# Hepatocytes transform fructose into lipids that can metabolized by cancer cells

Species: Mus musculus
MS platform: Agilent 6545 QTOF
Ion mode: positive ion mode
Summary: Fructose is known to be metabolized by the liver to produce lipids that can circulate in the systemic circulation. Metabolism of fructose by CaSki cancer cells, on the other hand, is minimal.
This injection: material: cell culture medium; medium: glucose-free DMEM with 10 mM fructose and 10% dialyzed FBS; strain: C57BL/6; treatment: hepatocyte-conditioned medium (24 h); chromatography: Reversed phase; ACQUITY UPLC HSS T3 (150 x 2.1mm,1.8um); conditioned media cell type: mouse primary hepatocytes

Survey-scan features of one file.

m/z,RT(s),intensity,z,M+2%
748.8,340,8.7e2,-,-
482.4,341,1.2e3,-,-
314.2,342,1.1e3,-,-
336.3,343,6.1e2,-,-
321.2,344,1.2e3,-,-
748.8,345,1.0e3,-,-
281.2,345,7.6e2,-,-
438.4,346,9.4e2,-,-
468.4,353,6.5e2,-,-
356.4,356,1.4e3,-,-
792.8,357,6.9e2,-,-
328.4,360,1.1e3,-,-
310.3,360,9.9e2,-,-
424.4,360,6.6e2,-,-
336.3,370,1.8e3,1,-
283.3,370,1.5e3,-,-
441.4,371,7.7e2,-,-
748.8,373,1.1e3,-,-
748.8,377,9.9e2,-,-
576.3,379,1.7e3,-,-
590.3,379,1.3e3,1,-
748.8,379,8.8e2,-,-
433.2,381,1.0e3,-,-
577.3,381,6.3e2,-,-
614.5,382,6.0e2,-,-
748.8,384,9.0e2,-,-
352.3,387,8.9e2,-,-
439.4,389,6.7e2,-,-
570.5,390,5.9e2,-,-
792.8,394,8.3e2,-,-
526.4,397,7.3e2,-,-
482.4,401,8.3e2,-,-
748.8,403,1.0e3,-,-
411.2,406,7.5e2,-,-
748.8,409,7.8e2,-,-
748.8,410,1.1e3,-,-
283.3,419,1.6e3,-,-
283.3,431,1.6e3,-,-
748.8,431,8.8e2,-,-
748.8,434,8.3e2,-,-
563.6,438,6.5e2,-,-
676.3,442,6.4e2,-,-
710.4,442,7.6e2,-,-
738.4,443,1.9e4,1,8
918.6,443,6.9e2,1,-
654.3,443,8.1e4,1,5
724.4,443,3.5e4,1,7
637.3,443,3.4e4,1,6
681.3,443,4.1e3,1,9
675.3,443,1.6e3,-,-
659.3,444,7.5e3,1,8
752.4,444,1.2e3,-,-
234.2,448,1.5e3,-,-
396.9,461,2.2e3,-,-
283.3,462,1.7e3,-,-
968.8,463,7.0e2,-,-
440.4,475,3.5e3,-,-
440.4,478,9.4e3,1,5
748.8,478,8.7e2,-,-
354.3,482,1.5e3,1,-
376.3,482,9.8e2,-,-
336.3,482,9.0e2,1,-
283.3,482,1.6e3,-,-
441.4,483,1.4e3,1,-
496.4,495,6.1e2,-,-
270.3,498,7.9e2,-,-
748.8,507,9.1e2,-,-
748.8,520,8.0e2,-,-
623.5,521,6.7e2,-,-
283.3,521,1.8e3,-,-
748.8,526,8.2e2,-,-
326.3,527,6.7e2,-,-
792.8,527,6.0e2,-,-
579.4,530,6.0e2,-,-
424.3,531,1.2e3,-,-
408.3,532,3.8e3,1,-
487.4,532,1.6e3,1,-
221.2,532,6.2e2,-,-
473.4,532,6.3e3,1,-
193.2,532,9.2e2,-,-
211.2,532,7.5e2,-,-
430.4,533,1.4e3,1,-
228.2,533,2.6e3,-,-
250.2,533,9.2e2,-,-
175.1,533,7.3e2,-,-
792.8,534,8.3e2,-,-
748.8,538,7.0e2,-,-
283.3,543,1.8e3,-,-
748.8,549,6.0e2,-,-
748.8,552,7.2e2,-,-
283.3,555,2.3e3,-,-
554.5,556,6.3e2,-,-
748.8,558,6.0e2,-,-
792.8,561,5.9e2,-,-
748.8,562,5.9e2,-,-
408.3,565,2.2e3,-,-
424.3,565,8.5e2,-,-
193.2,565,7.8e2,-,-
473.4,566,4.3e3,1,-
487.4,566,1.4e3,1,-
